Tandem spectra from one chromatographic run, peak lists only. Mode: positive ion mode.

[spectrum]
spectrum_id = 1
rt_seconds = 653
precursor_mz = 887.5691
mass | Int. [%]
---: | ---:
105.0769 | 4
137.1021 | 5
163.1496 | 3
239.2092 | 3
240.0602 | 3
379.1936 | 3
441.3289 | 3
473.2341 | 3
491.3492 | 4
515.2451 | 5
575.2523 | 4
593.2657 | 7
629.4677 | 4
746.6056 | 5
809.5364 | 3
827.5425 | 4
867.7019 | 6
887.5693 | 100

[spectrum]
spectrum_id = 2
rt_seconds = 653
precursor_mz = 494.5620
mass | Int. [%]
---: | ---:
95.0916 | 6
244.2617 | 5
254.2793 | 5
268.3018 | 7
270.3075 | 6
284.3320 | 6
296.3291 | 5
300.3222 | 7
301.3161 | 5
324.3559 | 5
338.3697 | 6
339.3844 | 5
342.3985 | 6
343.8452 | 6
356.3862 | 6
357.3858 | 5
492.5584 | 8
494.5612 | 100

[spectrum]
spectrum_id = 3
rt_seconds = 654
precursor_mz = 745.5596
mass | Int. [%]
---: | ---:
95.0890 | 5
105.0770 | 5
184.0603 | 4
335.2560 | 4
433.3022 | 9
521.3057 | 22
522.3056 | 5
580.3987 | 5
605.4077 | 6
606.5471 | 5
615.4674 | 6
633.3699 | 7
633.4260 | 26
634.4545 | 9
635.4331 | 10
686.4788 | 5
727.5272 | 4
745.5587 | 100

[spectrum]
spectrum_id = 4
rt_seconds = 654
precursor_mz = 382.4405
mass | Int. [%]
---: | ---:
126.1286 | 4
152.1487 | 5
209.0089 | 4
223.0975 | 5
285.1350 | 4
338.3736 | 5
339.3788 | 5
340.3810 | 4
380.4218 | 38
382.4387 | 100

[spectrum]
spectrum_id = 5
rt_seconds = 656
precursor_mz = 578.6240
mass | Int. [%]
---: | ---:
239.2264 | 4
256.2596 | 6
268.3088 | 10
272.2991 | 4
284.3254 | 6
295.3136 | 5
296.3012 | 5
296.3354 | 11
300.3261 | 21
301.3362 | 5
323.3305 | 8
326.3850 | 6
352.3930 | 4
562.6221 | 4
563.6474 | 5
575.4229 | 5
576.6483 | 8
578.6252 | 100

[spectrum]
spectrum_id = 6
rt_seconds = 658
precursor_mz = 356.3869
mass | Int. [%]
---: | ---:
282.3145 | 14
300.3268 | 100
301.3288 | 23
310.3398 | 4
354.4083 | 83

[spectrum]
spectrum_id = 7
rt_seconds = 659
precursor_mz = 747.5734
mass | Int. [%]
---: | ---:
109.1078 | 3
184.0668 | 2
223.1206 | 2
351.2567 | 2
474.3730 | 2
477.3086 | 2
489.2843 | 2
505.3138 | 2
521.3083 | 3
523.3272 | 3
617.4320 | 2
633.4253 | 3
634.4314 | 3
635.4504 | 12
636.4619 | 9
637.4524 | 3
745.5585 | 15
747.5702 | 100

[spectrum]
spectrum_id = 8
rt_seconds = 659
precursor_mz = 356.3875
mass | Int. [%]
---: | ---:
282.3163 | 10
300.3256 | 100
301.3293 | 22
310.3471 | 3
354.4075 | 55

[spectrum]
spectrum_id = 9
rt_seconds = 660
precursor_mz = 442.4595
mass | Int. [%]
---: | ---:
282.3169 | 43
283.3163 | 12
286.3141 | 9
300.3252 | 49
301.3262 | 20
310.3535 | 8
328.3618 | 36
329.3520 | 12
329.3713 | 11
338.3740 | 47
339.3859 | 13
340.3943 | 63
352.3888 | 14
356.3854 | 100
357.3915 | 12
424.4468 | 20
439.5061 | 11
442.4558 | 8

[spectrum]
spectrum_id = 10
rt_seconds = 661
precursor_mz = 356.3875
mass | Int. [%]
---: | ---:
282.3153 | 8
300.3251 | 100
301.3298 | 18
354.4080 | 46

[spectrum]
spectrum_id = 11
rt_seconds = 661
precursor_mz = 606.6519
mass | Int. [%]
---: | ---:
109.1057 | 2
146.1136 | 2
267.2670 | 5
282.3149 | 4
284.3330 | 4
296.3332 | 4
298.3133 | 3
323.3311 | 6
338.3939 | 1
352.3885 | 3
354.3803 | 1
356.3852 | 2
590.6196 | 2
590.6591 | 3
591.6622 | 1
604.6179 | 3
604.6753 | 3
606.6537 | 100

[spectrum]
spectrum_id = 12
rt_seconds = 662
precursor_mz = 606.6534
mass | Int. [%]
---: | ---:
109.1038 | 2
267.2692 | 10
268.2754 | 2
282.3183 | 2
296.3294 | 5
323.3353 | 7
338.3461 | 2
340.3917 | 2
350.3763 | 1
352.3926 | 3
353.3508 | 2
354.3677 | 2
370.3754 | 1
418.9883 | 1
590.6605 | 2
604.5241 | 1
604.6302 | 4
606.6538 | 100

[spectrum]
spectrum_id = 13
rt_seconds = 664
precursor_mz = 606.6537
mass | Int. [%]
---: | ---:
163.1513 | 1
267.2686 | 4
268.2740 | 1
271.3286 | 2
284.2943 | 1
284.3182 | 2
296.3316 | 3
298.3022 | 2
323.3290 | 4
352.3680 | 3
352.3964 | 6
354.3666 | 2
356.3884 | 5
370.3677 | 2
522.6169 | 1
590.6716 | 3
604.6573 | 6
606.6573 | 100

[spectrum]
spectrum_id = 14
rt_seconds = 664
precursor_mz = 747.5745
mass | Int. [%]
---: | ---:
139.1492 | 2
169.1001 | 2
224.2049 | 2
238.1374 | 2
239.2173 | 2
333.2687 | 2
351.2032 | 2
394.1855 | 2
521.3011 | 5
523.3112 | 3
524.3229 | 2
633.4258 | 8
634.4382 | 5
635.4468 | 14
636.4531 | 10
637.4450 | 2
745.5610 | 28
747.5757 | 100

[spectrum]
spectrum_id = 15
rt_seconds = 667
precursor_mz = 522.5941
mass | Int. [%]
---: | ---:
95.0925 | 2
139.1456 | 2
224.0703 | 2
239.2394 | 4
267.2692 | 3
268.2989 | 13
269.3040 | 3
270.3135 | 5
271.3129 | 3
284.3291 | 5
296.3332 | 9
323.3286 | 3
328.3619 | 2
338.3765 | 2
356.3860 | 4
506.5690 | 8
520.5822 | 4
522.5945 | 100

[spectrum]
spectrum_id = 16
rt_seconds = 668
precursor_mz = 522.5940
mass | Int. [%]
---: | ---:
116.0673 | 3
239.2420 | 4
267.2923 | 3
268.2944 | 4
270.3198 | 8
271.3224 | 2
272.3154 | 3
273.3010 | 3
284.3352 | 5
296.3308 | 15
323.3272 | 5
328.3543 | 7
354.3792 | 3
506.5761 | 3
520.3393 | 3
520.5204 | 4
520.5792 | 12
522.5911 | 100

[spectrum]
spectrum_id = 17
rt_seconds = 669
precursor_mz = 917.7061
mass | Int. [%]
---: | ---:
181.0517 | 21
207.1023 | 15
377.2646 | 14
449.2878 | 15
532.3712 | 15
560.3678 | 21
561.3688 | 14
577.3660 | 23
643.4284 | 19
644.4594 | 17
645.4668 | 17
661.4617 | 53
662.4643 | 24
714.5863 | 17
787.5592 | 31
788.5876 | 20
815.6067 | 35
917.6981 | 100

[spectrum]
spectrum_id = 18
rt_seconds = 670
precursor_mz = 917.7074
mass | Int. [%]
---: | ---:
377.2693 | 17
389.2330 | 18
461.3529 | 18
501.3505 | 31
533.3816 | 17
560.3512 | 19
561.3630 | 16
643.4539 | 23
644.4509 | 26
657.4156 | 15
661.4636 | 64
662.4736 | 24
769.5452 | 17
770.5693 | 20
787.5639 | 47
788.5667 | 16
815.5942 | 27
917.7124 | 100

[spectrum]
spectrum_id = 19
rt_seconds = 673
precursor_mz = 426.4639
mass | Int. [%]
---: | ---:
111.1285 | 8
133.9850 | 8
141.0653 | 6
188.2006 | 6
240.2709 | 5
272.2888 | 10
273.2926 | 8
296.3224 | 5
300.3223 | 16
312.3602 | 11
372.3793 | 10
408.4518 | 7
424.4877 | 100

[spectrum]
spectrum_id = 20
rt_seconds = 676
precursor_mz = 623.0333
mass | Int. [%]
---: | ---:
282.9480 | 12
300.3281 | 96
301.3268 | 37
331.9568 | 20
393.9756 | 24
394.9581 | 13
413.9771 | 17
455.9857 | 20
477.9836 | 51
540.0074 | 90
541.0164 | 21
558.0153 | 28
559.0369 | 16
604.6398 | 13
620.6592 | 14
620.7131 | 66
621.4105 | 25
623.0272 | 100

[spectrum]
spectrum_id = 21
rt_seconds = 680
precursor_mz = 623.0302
mass | Int. [%]
---: | ---:
282.3145 | 14
300.3220 | 100
301.3271 | 20
331.9507 | 12
351.9529 | 12
352.9407 | 11
365.2321 | 13
373.9707 | 15
393.9754 | 24
413.9734 | 19
415.9704 | 14
455.9939 | 21
477.9894 | 40
539.9959 | 85
558.0107 | 24
620.7031 | 61
621.4153 | 22
623.0395 | 76

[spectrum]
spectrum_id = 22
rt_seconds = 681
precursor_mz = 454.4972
mass | Int. [%]
---: | ---:
101.0680 | 6
114.0983 | 6
123.0463 | 6
216.2267 | 5
233.0028 | 5
258.2706 | 5
282.3182 | 36
283.3168 | 6
284.3305 | 61
285.3382 | 22
299.3204 | 5
300.3257 | 39
301.3295 | 22
352.3929 | 6
366.4131 | 7
394.4347 | 5
452.5198 | 100
454.4937 | 6

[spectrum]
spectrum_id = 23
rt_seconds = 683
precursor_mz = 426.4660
mass | Int. [%]
---: | ---:
101.0753 | 6
116.1092 | 6
119.0909 | 6
157.1619 | 7
172.2084 | 7
198.2206 | 6
205.1611 | 10
256.2982 | 14
268.3147 | 8
282.3113 | 10
284.3266 | 8
300.3240 | 19
310.3498 | 8
339.3858 | 9
390.3849 | 6
408.4624 | 9
424.4870 | 100

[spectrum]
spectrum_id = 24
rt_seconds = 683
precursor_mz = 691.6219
mass | Int. [%]
---: | ---:
115.0901 | 8
223.0644 | 4
352.3530 | 5
354.3727 | 5
362.2720 | 4
432.3220 | 4
691.6241 | 100

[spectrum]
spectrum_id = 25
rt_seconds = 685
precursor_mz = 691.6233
mass | Int. [%]
---: | ---:
125.0942 | 5
347.3235 | 5
396.3902 | 5
406.4035 | 5
409.4453 | 5
497.4736 | 6
688.5515 | 8
691.6173 | 100

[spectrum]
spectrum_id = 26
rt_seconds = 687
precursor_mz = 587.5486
mass | Int. [%]
---: | ---:
261.1862 | 2
264.1973 | 2
279.2808 | 2
338.3849 | 2
340.3893 | 3
344.3474 | 2
585.4460 | 3
585.5704 | 2
585.6283 | 3
587.5450 | 100

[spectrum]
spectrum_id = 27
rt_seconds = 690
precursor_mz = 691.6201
mass | Int. [%]
---: | ---:
177.0145 | 3
194.1019 | 3
352.3719 | 2
365.2926 | 2
367.1394 | 3
379.2578 | 3
395.3981 | 2
548.4656 | 3
691.6172 | 100

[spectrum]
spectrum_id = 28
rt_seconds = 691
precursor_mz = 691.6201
mass | Int. [%]
---: | ---:
193.1090 | 3
194.1027 | 3
343.2190 | 3
351.3765 | 3
404.2039 | 2
537.5447 | 2
691.6245 | 100

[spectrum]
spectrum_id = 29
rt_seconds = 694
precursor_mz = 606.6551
mass | Int. [%]
---: | ---:
253.2470 | 2
256.2617 | 2
267.2659 | 3
282.3136 | 2
284.3368 | 5
285.2993 | 2
296.3246 | 3
296.3480 | 3
299.0713 | 2
300.3293 | 3
323.3321 | 4
325.3429 | 2
341.3973 | 4
352.3810 | 3
354.3766 | 3
602.0123 | 2
604.6345 | 6
606.6509 | 100

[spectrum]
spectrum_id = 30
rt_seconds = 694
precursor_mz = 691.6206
mass | Int. [%]
---: | ---:
119.0918 | 4
158.0832 | 2
179.1454 | 2
234.1966 | 3
255.1157 | 3
397.4026 | 3
433.3076 | 5
441.8046 | 2
549.5852 | 3
689.5396 | 3
691.6191 | 100

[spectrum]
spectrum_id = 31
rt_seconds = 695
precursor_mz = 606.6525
mass | Int. [%]
---: | ---:
95.0877 | 3
191.0932 | 2
198.1869 | 2
267.2742 | 5
268.2668 | 4
282.3122 | 2
284.2931 | 2
296.3322 | 5
298.3046 | 3
323.3282 | 5
325.3302 | 2
352.3532 | 2
352.3955 | 5
354.3710 | 3
603.4112 | 2
604.6201 | 3
604.6660 | 5
606.6532 | 100

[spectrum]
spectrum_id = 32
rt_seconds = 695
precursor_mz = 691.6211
mass | Int. [%]
---: | ---:
194.1017 | 2
301.2940 | 2
315.1732 | 2
433.3033 | 10
434.3260 | 2
670.5555 | 3
671.5372 | 2
689.5295 | 2
689.5758 | 3
691.6225 | 100

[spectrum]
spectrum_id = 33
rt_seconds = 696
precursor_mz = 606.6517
mass | Int. [%]
---: | ---:
135.1203 | 2
267.2722 | 5
281.3074 | 2
284.2955 | 3
284.3309 | 3
285.2925 | 2
285.3374 | 2
296.3308 | 3
298.3116 | 2
323.3286 | 5
324.3353 | 4
338.3360 | 2
340.3926 | 3
352.4006 | 7
565.6236 | 2
590.6653 | 2
604.6459 | 6
606.6572 | 100

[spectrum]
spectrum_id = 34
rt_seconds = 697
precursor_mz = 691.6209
mass | Int. [%]
---: | ---:
115.0917 | 3
158.0918 | 2
194.0973 | 2
282.3159 | 2
433.3054 | 9
434.3128 | 4
688.6043 | 3
689.4312 | 2
689.5562 | 5
691.6202 | 100

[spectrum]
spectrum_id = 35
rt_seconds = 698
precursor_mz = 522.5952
mass | Int. [%]
---: | ---:
123.1220 | 2
145.0279 | 3
239.2488 | 2
242.2828 | 3
268.3022 | 6
269.3071 | 2
270.2684 | 3
270.3139 | 3
272.2840 | 5
282.3051 | 5
296.3242 | 6
298.3152 | 2
300.3202 | 2
301.3295 | 2
328.3567 | 5
336.3616 | 2
520.5602 | 3
522.5923 | 100

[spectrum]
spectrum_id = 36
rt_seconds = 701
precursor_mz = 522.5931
mass | Int. [%]
---: | ---:
118.1276 | 3
239.2379 | 4
250.0459 | 3
267.2664 | 8
268.3009 | 6
270.3142 | 6
282.3107 | 4
283.2748 | 3
296.3289 | 10
297.3303 | 3
298.3132 | 3
311.3540 | 3
322.3498 | 3
346.9818 | 3
356.3782 | 7
507.5641 | 3
520.5785 | 10
522.5943 | 100

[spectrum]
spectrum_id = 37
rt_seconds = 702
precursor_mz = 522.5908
mass | Int. [%]
---: | ---:
109.0993 | 3
239.2366 | 11
268.2773 | 3
268.2980 | 12
269.3039 | 3
270.3148 | 5
271.3122 | 5
272.2994 | 3
282.2837 | 3
284.3260 | 4
296.3346 | 18
300.3240 | 8
328.3518 | 3
353.3907 | 3
468.5051 | 3
506.5634 | 5
520.5752 | 11
522.5925 | 100

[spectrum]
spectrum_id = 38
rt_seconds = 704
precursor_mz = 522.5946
mass | Int. [%]
---: | ---:
95.0903 | 3
169.1693 | 3
239.2269 | 3
268.3026 | 12
270.3215 | 13
272.3227 | 3
282.3165 | 10
286.3091 | 3
296.3306 | 6
299.3138 | 4
300.3324 | 3
327.3829 | 2
328.3434 | 3
354.3700 | 3
356.3911 | 3
507.5714 | 7
520.5825 | 3
522.5889 | 100

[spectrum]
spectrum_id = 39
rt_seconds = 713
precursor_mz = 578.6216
mass | Int. [%]
---: | ---:
111.1262 | 4
210.2258 | 4
268.3029 | 4
282.2827 | 5
282.3163 | 8
295.1873 | 3
296.3317 | 7
297.3447 | 4
300.3263 | 31
301.3244 | 7
324.2840 | 4
324.3649 | 6
326.3712 | 14
328.3588 | 4
536.5873 | 4
575.4230 | 4
576.6416 | 7
578.6251 | 100

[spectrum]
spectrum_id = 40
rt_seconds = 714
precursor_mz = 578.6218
mass | Int. [%]
---: | ---:
107.0929 | 5
111.1196 | 5
118.1282 | 5
182.1926 | 5
239.2401 | 5
268.3028 | 13
282.3149 | 5
296.3245 | 17
298.3114 | 9
300.3237 | 32
301.3289 | 8
324.3663 | 9
328.3764 | 5
340.3922 | 7
536.5770 | 6
562.6205 | 6
576.6379 | 10
578.6213 | 100

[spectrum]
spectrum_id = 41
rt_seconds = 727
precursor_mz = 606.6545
mass | Int. [%]
---: | ---:
95.0913 | 2
267.2225 | 1
267.2713 | 4
282.3155 | 2
284.3286 | 4
286.3000 | 2
296.3312 | 5
297.3370 | 2
298.3077 | 2
323.3317 | 4
340.3981 | 2
352.3901 | 4
354.3748 | 2
356.3853 | 2
590.5862 | 1
590.6497 | 2
604.6392 | 4
606.6539 | 100

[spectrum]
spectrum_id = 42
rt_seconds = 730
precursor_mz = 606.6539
mass | Int. [%]
---: | ---:
95.0921 | 1
114.0354 | 1
129.0956 | 1
267.2692 | 6
268.2728 | 4
288.2841 | 1
296.3340 | 5
301.3108 | 1
323.3308 | 4
324.3387 | 2
339.1459 | 2
341.3964 | 1
352.4014 | 2
354.3809 | 1
590.6069 | 2
590.6710 | 3
604.6542 | 4
606.6536 | 100

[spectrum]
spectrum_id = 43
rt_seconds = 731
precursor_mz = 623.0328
mass | Int. [%]
---: | ---:
287.9480 | 5
289.9459 | 9
331.9547 | 11
351.9610 | 10
353.9587 | 5
393.9692 | 31
413.9746 | 19
415.9727 | 16
455.9888 | 16
457.9821 | 7
475.9914 | 24
477.9871 | 50
478.9856 | 6
540.0066 | 100
541.0109 | 13
558.0175 | 37
620.7043 | 14
623.0330 | 93

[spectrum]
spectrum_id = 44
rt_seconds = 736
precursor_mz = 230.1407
mass | Int. [%]
---: | ---:
107.0656 | 27
124.0906 | 53
125.0922 | 9
131.0634 | 8
139.0848 | 2
148.0901 | 72
149.0846 | 24
150.0827 | 7
172.0870 | 11
189.1143 | 19
190.1148 | 8
212.2371 | 2
213.1194 | 3
214.0962 | 3
230.1400 | 100

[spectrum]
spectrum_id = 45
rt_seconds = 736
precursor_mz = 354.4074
mass | Int. [%]
---: | ---:
96.9322 | 2
104.0548 | 2
114.1347 | 4
120.0844 | 4
124.0895 | 3
145.0877 | 2
148.0928 | 3
172.0883 | 6
175.1160 | 2
180.0997 | 2
189.1144 | 3
213.1108 | 3
230.1377 | 16
231.1299 | 5
254.1433 | 4
271.0512 | 2
302.2184 | 2
354.4081 | 100

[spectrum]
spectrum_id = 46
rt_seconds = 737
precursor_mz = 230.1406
mass | Int. [%]
---: | ---:
107.0652 | 28
121.0778 | 2
124.0635 | 3
124.0911 | 42
125.0916 | 2
131.0609 | 2
147.0925 | 2
148.0897 | 31
149.0835 | 23
150.0883 | 2
172.0932 | 5
173.0856 | 3
189.1157 | 19
190.1211 | 1
213.1155 | 3
228.1145 | 1
230.1401 | 100

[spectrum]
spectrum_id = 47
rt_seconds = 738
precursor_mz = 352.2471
mass | Int. [%]
---: | ---:
100.0958 | 6
100.1173 | 29
101.1193 | 4
114.1327 | 100
115.1346 | 9
120.0862 | 15
124.0902 | 12
156.1041 | 6
158.0986 | 3
175.1222 | 26
185.1034 | 12
230.1408 | 30
233.1656 | 24
234.1683 | 6
253.1699 | 4
261.1624 | 7
285.1961 | 7
302.2169 | 10

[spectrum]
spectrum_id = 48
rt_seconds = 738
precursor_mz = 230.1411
mass | Int. [%]
---: | ---:
107.0652 | 25
108.0691 | 3
119.9741 | 2
124.0912 | 40
125.0922 | 6
131.0671 | 2
148.0900 | 38
149.0852 | 30
150.0649 | 2
172.0911 | 4
173.0919 | 2
189.1142 | 13
190.1201 | 3
213.1135 | 3
230.1412 | 100

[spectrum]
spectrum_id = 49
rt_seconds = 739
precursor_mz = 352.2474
mass | Int. [%]
---: | ---:
100.1189 | 29
114.1327 | 100
115.1365 | 6
120.0812 | 9
121.0897 | 10
133.0990 | 5
175.1217 | 26
185.1062 | 8
213.1246 | 7
230.1419 | 21
231.1429 | 6
233.1655 | 41
254.1491 | 5
261.1618 | 8
286.1831 | 7
302.2141 | 5
311.2903 | 6
312.2054 | 5

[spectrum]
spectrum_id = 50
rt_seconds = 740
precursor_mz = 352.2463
mass | Int. [%]
---: | ---:
101.1194 | 10
114.1334 | 73
115.1377 | 17
120.0890 | 16
123.1208 | 13
124.0939 | 14
148.0897 | 25
185.0995 | 16
191.0229 | 11
213.0954 | 12
230.1415 | 100
231.1243 | 17
231.1500 | 10
233.1669 | 15
271.1497 | 10
285.1864 | 12
302.2094 | 11
303.2152 | 10

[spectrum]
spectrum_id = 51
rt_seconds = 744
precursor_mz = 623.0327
mass | Int. [%]
---: | ---:
269.9384 | 5
289.9423 | 7
331.9556 | 14
333.9488 | 5
351.9595 | 10
393.9709 | 24
395.9670 | 5
413.9763 | 16
415.9718 | 14
455.9882 | 20
457.9824 | 6
475.9935 | 28
477.9889 | 38
478.9848 | 5
540.0056 | 100
541.0079 | 9
558.0172 | 37
623.0341 | 84

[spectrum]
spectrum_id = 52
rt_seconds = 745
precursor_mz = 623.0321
mass | Int. [%]
---: | ---:
269.9390 | 5
287.9463 | 5
289.9420 | 6
291.9380 | 5
331.9519 | 12
351.9595 | 9
353.9542 | 5
393.9701 | 21
413.9761 | 15
415.9720 | 12
455.9858 | 19
457.9836 | 6
475.9924 | 24
477.9882 | 38
540.0053 | 99
541.0082 | 13
558.0178 | 34
623.0319 | 100

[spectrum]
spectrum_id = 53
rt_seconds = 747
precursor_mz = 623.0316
mass | Int. [%]
---: | ---:
289.9454 | 5
291.9390 | 4
331.9530 | 9
333.9498 | 4
351.9589 | 6
353.9559 | 4
393.9704 | 19
413.9773 | 12
415.9717 | 14
455.9869 | 16
457.9851 | 5
475.9943 | 21
477.9888 | 35
478.9885 | 4
540.0050 | 93
541.0078 | 12
558.0162 | 33
623.0314 | 100

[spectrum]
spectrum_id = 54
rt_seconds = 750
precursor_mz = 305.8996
mass | Int. [%]
---: | ---:
99.0520 | 7
190.8741 | 17
196.9037 | 7
198.9002 | 13
202.1216 | 8
203.9050 | 9
208.8823 | 11
214.8696 | 7
214.8966 | 8
215.9037 | 12
217.8829 | 10
224.8964 | 13
225.9034 | 9
226.8934 | 100
227.8973 | 9
253.8865 | 7
254.8835 | 10
258.8805 | 8

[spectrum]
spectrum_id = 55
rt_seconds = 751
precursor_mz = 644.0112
mass | Int. [%]
---: | ---:
175.1531 | 6
198.9306 | 6
228.8946 | 7
236.8572 | 6
238.9221 | 6
246.8577 | 7
266.9120 | 8
267.9286 | 6
308.0643 | 6
343.7795 | 6
358.7935 | 7
455.3448 | 6
458.7668 | 6
464.1638 | 8
493.2548 | 8
592.1141 | 8
602.0183 | 15
644.0146 | 100

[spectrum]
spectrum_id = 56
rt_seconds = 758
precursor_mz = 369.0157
mass | Int. [%]
---: | ---:
124.0927 | 100
134.9729 | 61
155.0057 | 63
157.0046 | 69
226.8879 | 46
247.9303 | 93
250.9384 | 71
266.9252 | 55
282.8803 | 53
289.9693 | 55
300.9750 | 47
327.1599 | 63
347.1771 | 49
359.2384 | 52

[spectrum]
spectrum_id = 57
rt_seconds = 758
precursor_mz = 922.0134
mass | Int. [%]
---: | ---:
250.9350 | 6
262.8795 | 3
282.8906 | 3
449.7837 | 3
564.7550 | 3
599.8292 | 3
602.0119 | 4
622.0187 | 13
679.9479 | 3
705.9739 | 4
724.0013 | 3
729.9405 | 3
760.2422 | 4
772.8909 | 3
796.9957 | 3
855.8212 | 3
860.3377 | 3
922.0112 | 100

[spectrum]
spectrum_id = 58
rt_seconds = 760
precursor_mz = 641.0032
mass | Int. [%]
---: | ---:
144.0703 | 9
284.8837 | 11
320.8890 | 7
429.4794 | 10
448.4371 | 7
464.8171 | 6
468.8589 | 9
530.2905 | 6
533.0283 | 7
545.7631 | 7
581.3628 | 7
582.0107 | 11
602.0212 | 100
603.0285 | 15
621.9903 | 7
622.0291 | 16
624.1304 | 6
641.0015 | 11

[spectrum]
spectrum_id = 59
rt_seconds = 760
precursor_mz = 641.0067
mass | Int. [%]
---: | ---:
125.9853 | 5
137.1302 | 7
167.9543 | 6
203.0255 | 5
266.9028 | 6
280.8979 | 5
309.9922 | 6
328.8968 | 5
464.7325 | 7
489.2548 | 7
540.0046 | 13
542.5543 | 6
577.1933 | 7
602.0197 | 100
603.0209 | 8
617.9727 | 6
622.0313 | 24
641.0067 | 6

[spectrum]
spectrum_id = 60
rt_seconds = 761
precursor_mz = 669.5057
mass | Int. [%]
---: | ---:
204.9017 | 3
540.0062 | 5
582.0126 | 3
602.0228 | 16
622.0278 | 100
623.0307 | 17
624.0369 | 4
648.9606 | 3

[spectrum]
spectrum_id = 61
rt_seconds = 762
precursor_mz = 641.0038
mass | Int. [%]
---: | ---:
201.0055 | 6
319.8166 | 8
330.9573 | 7
393.9746 | 8
423.7492 | 6
463.7597 | 7
484.1271 | 7
518.0004 | 6
538.0249 | 8
540.0143 | 9
543.9253 | 6
552.0161 | 6
582.0151 | 11
602.0189 | 100
603.0233 | 15
622.0244 | 20
637.9711 | 6
641.0027 | 13

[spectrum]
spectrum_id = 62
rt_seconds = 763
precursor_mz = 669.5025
mass | Int. [%]
---: | ---:
168.0046 | 3
540.0126 | 11
582.0128 | 4
602.0330 | 15
622.0309 | 100
623.0349 | 24
624.0352 | 5

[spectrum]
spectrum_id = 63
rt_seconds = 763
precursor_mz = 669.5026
mass | Int. [%]
---: | ---:
520.0059 | 3
539.9998 | 6
602.0192 | 12
622.0280 | 100
623.0354 | 17
641.0044 | 4

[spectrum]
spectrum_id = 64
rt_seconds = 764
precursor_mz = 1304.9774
mass | Int. [%]
---: | ---:
109.0714 | 5
402.1120 | 6
622.0333 | 23
642.9231 | 6
644.0176 | 6
683.9473 | 9
684.2633 | 5
684.8666 | 5
701.9616 | 100
702.9693 | 11
703.9666 | 44
704.9638 | 7
705.9765 | 6
797.8521 | 5
1031.6511 | 6
1091.4176 | 5
1126.2888 | 5
1304.9824 | 19

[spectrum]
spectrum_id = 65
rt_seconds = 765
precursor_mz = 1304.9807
mass | Int. [%]
---: | ---:
185.9615 | 7
293.2165 | 6
622.0356 | 78
623.0579 | 7
683.9448 | 24
684.9479 | 9
701.9626 | 100
702.9556 | 16
703.9621 | 59
704.9447 | 7
705.9814 | 9
711.9520 | 17
722.9620 | 6
770.7107 | 6
896.4826 | 6
990.8100 | 8
1051.0243 | 9
1190.7238 | 8

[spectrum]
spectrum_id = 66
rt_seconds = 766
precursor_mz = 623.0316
mass | Int. [%]
---: | ---:
287.9472 | 5
289.9434 | 8
291.9381 | 4
331.9534 | 12
351.9588 | 9
353.9557 | 5
393.9706 | 22
413.9764 | 14
415.9711 | 15
455.9862 | 20
457.9812 | 7
475.9934 | 26
477.9886 | 41
478.9873 | 4
540.0059 | 100
541.0078 | 12
558.0168 | 36
623.0322 | 98

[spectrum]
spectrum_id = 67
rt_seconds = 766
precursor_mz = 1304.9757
mass | Int. [%]
---: | ---:
622.0310 | 41
664.8066 | 7
683.9247 | 7
683.9734 | 8
701.9569 | 100
702.9688 | 16
703.9529 | 45
704.9594 | 6
705.9799 | 8
711.9628 | 13
713.9610 | 9
836.6492 | 7
861.6930 | 8
921.3257 | 7
962.8747 | 7
987.0467 | 7
1134.9890 | 8
1304.9778 | 35

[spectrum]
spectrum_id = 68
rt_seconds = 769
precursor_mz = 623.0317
mass | Int. [%]
---: | ---:
289.9419 | 6
331.9538 | 10
351.9608 | 8
353.9556 | 5
373.9631 | 4
393.9697 | 20
395.9643 | 4
413.9756 | 12
415.9706 | 14
455.9876 | 19
457.9817 | 6
475.9926 | 22
477.9893 | 37
540.0055 | 100
541.0093 | 11
558.0165 | 33
559.0178 | 4
623.0328 | 92

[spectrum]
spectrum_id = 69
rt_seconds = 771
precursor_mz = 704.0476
mass | Int. [%]
---: | ---:
139.9724 | 6
330.9795 | 7
338.0030 | 6
396.8731 | 6
417.1662 | 6
540.0197 | 6
561.9981 | 15
582.0062 | 12
583.0244 | 7
602.0310 | 36
603.0282 | 9
604.0410 | 6
622.0213 | 19
638.6827 | 6
644.0148 | 100
645.0209 | 22
654.0063 | 6
685.9701 | 8

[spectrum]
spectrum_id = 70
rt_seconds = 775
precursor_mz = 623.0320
mass | Int. [%]
---: | ---:
289.9433 | 7
291.9387 | 4
331.9547 | 12
351.9597 | 9
353.9564 | 4
393.9700 | 22
413.9758 | 14
415.9721 | 14
455.9875 | 20
457.9828 | 7
475.9924 | 23
477.9889 | 39
478.9902 | 4
540.0051 | 100
541.0087 | 12
558.0165 | 33
559.0193 | 4
623.0316 | 95

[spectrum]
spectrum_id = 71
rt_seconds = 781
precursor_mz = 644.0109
mass | Int. [%]
---: | ---:
227.9659 | 7
266.9147 | 7
290.9305 | 6
311.9450 | 10
332.9368 | 7
349.0073 | 6
455.9837 | 8
518.0038 | 7
522.7599 | 6
538.0141 | 7
540.0191 | 12
562.0133 | 9
582.0195 | 13
602.0296 | 64
602.9869 | 6
603.0355 | 9
637.9753 | 8
644.0092 | 100

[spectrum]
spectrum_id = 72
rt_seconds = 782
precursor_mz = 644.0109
mass | Int. [%]
---: | ---:
189.0290 | 7
204.9798 | 6
289.9458 | 6
289.9719 | 7
393.9636 | 17
455.9965 | 12
477.9965 | 6
501.9933 | 7
517.9979 | 10
544.8907 | 6
582.0091 | 21
584.0187 | 7
601.1981 | 6
602.0269 | 100
603.0272 | 23
619.9622 | 6
622.0289 | 13
644.0119 | 88

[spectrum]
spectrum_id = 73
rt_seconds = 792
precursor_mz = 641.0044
mass | Int. [%]
---: | ---:
309.9967 | 8
457.0083 | 6
538.0057 | 12
540.0060 | 7
543.0032 | 5
561.0500 | 8
583.0259 | 8
601.9639 | 14
602.0276 | 100
603.0272 | 30
604.0073 | 7
624.9654 | 5
641.0038 | 20

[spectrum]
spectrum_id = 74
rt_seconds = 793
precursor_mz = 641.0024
mass | Int. [%]
---: | ---:
337.2031 | 5
416.9724 | 5
540.0045 | 12
562.0054 | 9
578.5546 | 5
582.0253 | 7
602.0234 | 100
603.0185 | 15
631.4957 | 7
641.0031 | 13

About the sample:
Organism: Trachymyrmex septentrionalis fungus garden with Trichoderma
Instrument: impact
Preparation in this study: DCM:MeOH 2:1 extraction; UltiMate 3000 UPLC, Kinetex 1.7 um C18 column (50x2.1 mm), Maxis Q-TOF (Bruker) ESI positive MS/MS.
Treatment: Trichoderma sp. JKS1884
Extract: dichloromethane-methanol 2:1
Material: fungus garden
Project: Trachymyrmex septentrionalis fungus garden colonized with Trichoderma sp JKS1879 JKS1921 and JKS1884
